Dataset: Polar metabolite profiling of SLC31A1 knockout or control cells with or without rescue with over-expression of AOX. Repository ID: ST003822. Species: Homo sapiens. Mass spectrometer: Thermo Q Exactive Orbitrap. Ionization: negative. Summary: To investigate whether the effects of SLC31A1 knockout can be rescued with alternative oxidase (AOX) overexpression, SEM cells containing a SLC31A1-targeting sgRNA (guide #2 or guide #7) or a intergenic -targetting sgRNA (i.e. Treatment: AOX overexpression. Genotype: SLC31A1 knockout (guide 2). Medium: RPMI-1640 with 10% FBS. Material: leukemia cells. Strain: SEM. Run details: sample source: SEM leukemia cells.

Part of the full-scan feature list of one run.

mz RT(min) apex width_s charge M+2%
94.981 0.34 2.6e6 4 - -
94.981 0.48 2.6e6 4 - -
94.981 0.55 2.7e6 6 - -
94.981 0.70 2.7e6 4 - -
94.981 1.11 2.9e6 25 - -
885.557 1.50 3.5e6 7 1 27
255.233 1.55 6.4e6 10 1 1
283.265 1.55 4.9e6 9 1 -
847.008 1.55 4.9e6 10 1 28
335.017 1.55 1.8e6 9 1 -
379.007 1.57 9.5e7 11 1 8
333.014 1.57 1.2e7 11 - -
332.006 1.57 1.9e6 11 - -
422.997 1.57 1.1e8 11 1 8
226.018 1.57 3.3e7 12 - -
153.997 1.57 2.5e7 37 1 4
306.986 1.57 9.3e6 11 1 -
350.976 1.57 5.7e6 9 1 -
152.989 1.57 2.2e6 13 1 -
242.013 1.59 5.3e6 12 - -
334.018 1.59 2.0e6 11 - -
227.022 1.60 3.3e6 12 - -
374.246 1.60 2.2e6 9 1 -
293.176 1.62 1.8e6 10 1 -
820.576 1.67 1.8e6 43 1 -
547.963 1.89 2.3e6 18 1 45
157.124 2.02 2.0e6 39 - -
646.989 2.22 3.9e6 18 - -
94.981 2.22 3.3e6 46 - -
155.986 2.27 8.0e6 12 1 33
161.036 2.27 2.3e6 12 - -
125.988 2.27 1.7e6 10 - -
129.056 2.29 1.7e6 15 - -
237.052 2.31 1.7e6 7 1 -
135.057 2.32 4.0e7 10 1 -
165.067 2.32 1.9e6 15 1 -
147.020 2.39 2.5e6 19 - -
94.981 2.44 3.1e6 6 - -
170.002 2.49 5.8e6 17 1 33
148.994 2.62 5.4e7 80 - -
193.008 2.62 1.5e7 195 - -
222.982 2.62 1.4e7 58 1 5
446.972 2.62 1.4e7 50 1 8
169.992 2.62 7.3e6 60 - -
179.996 2.62 4.8e6 71 1 -
164.989 2.62 3.5e6 192 - -
147.020 2.62 3.1e6 53 1 -
122.007 2.62 2.8e6 63 1 -
180.988 2.62 2.8e6 77 - -
150.990 2.62 2.5e6 74 - -
161.990 2.62 1.9e6 77 - -
178.992 2.64 6.1e7 78 - -
120.999 2.67 1.5e7 81 - -
94.981 2.67 3.3e6 15 - -
149.998 2.69 4.0e6 80 - -
135.057 2.82 1.0e7 14 - -
410.961 2.94 3.0e6 24 1 -
459.912 2.94 2.0e6 30 - -
94.981 2.95 3.2e6 6 - -
458.910 2.97 1.2e7 27 - -
460.905 2.97 2.2e6 29 - -
110.991 3.00 2.5e6 8 - -
150.002 3.07 5.2e6 83 - -
110.991 3.07 3.2e6 4 - -
426.938 3.12 1.2e8 42 1 13
338.958 3.12 5.9e6 52 1 -
94.981 3.12 3.2e6 30 - -
365.976 3.12 3.1e6 28 - -
126.968 3.15 8.5e6 15 - -
110.991 3.17 4.2e6 6 - -
292.965 3.20 7.5e6 69 - -
107.991 3.20 2.7e6 18 - -
154.963 3.29 2.5e7 74 - -
129.019 3.32 1.5e7 16 - -
110.991 3.32 1.1e7 9 - -
185.965 3.32 4.1e6 62 - -
184.961 3.34 5.5e7 67 - -
126.968 3.34 9.9e6 55 - -
153.993 3.34 6.8e6 13 - -
111.009 3.34 2.0e6 22 - -
101.024 3.34 2.0e6 15 - -
228.951 3.37 7.9e6 52 - -
186.957 3.37 5.7e6 58 - -
142.963 3.37 1.8e6 51 - -
135.986 3.39 4.4e6 13 - -
382.948 3.39 2.6e6 47 - -
395.036 3.41 1.7e6 8 - -
258.090 3.47 3.1e6 4 - -
106.996 3.47 2.8e6 4 - -
257.873 3.49 3.6e6 15 - -
394.760 3.49 1.9e6 7 - -
197.977 3.49 1.9e6 10 - -
394.924 3.51 3.9e6 10 - -
258.018 3.51 1.8e6 13 - -
257.993 3.54 7.9e6 16 - -
156.959 3.54 2.4e6 67 - -
257.866 3.54 2.3e6 7 - -
258.010 3.56 6.5e6 22 - -
398.958 3.56 2.5e6 18 - -
153.993 3.57 9.7e6 13 - -
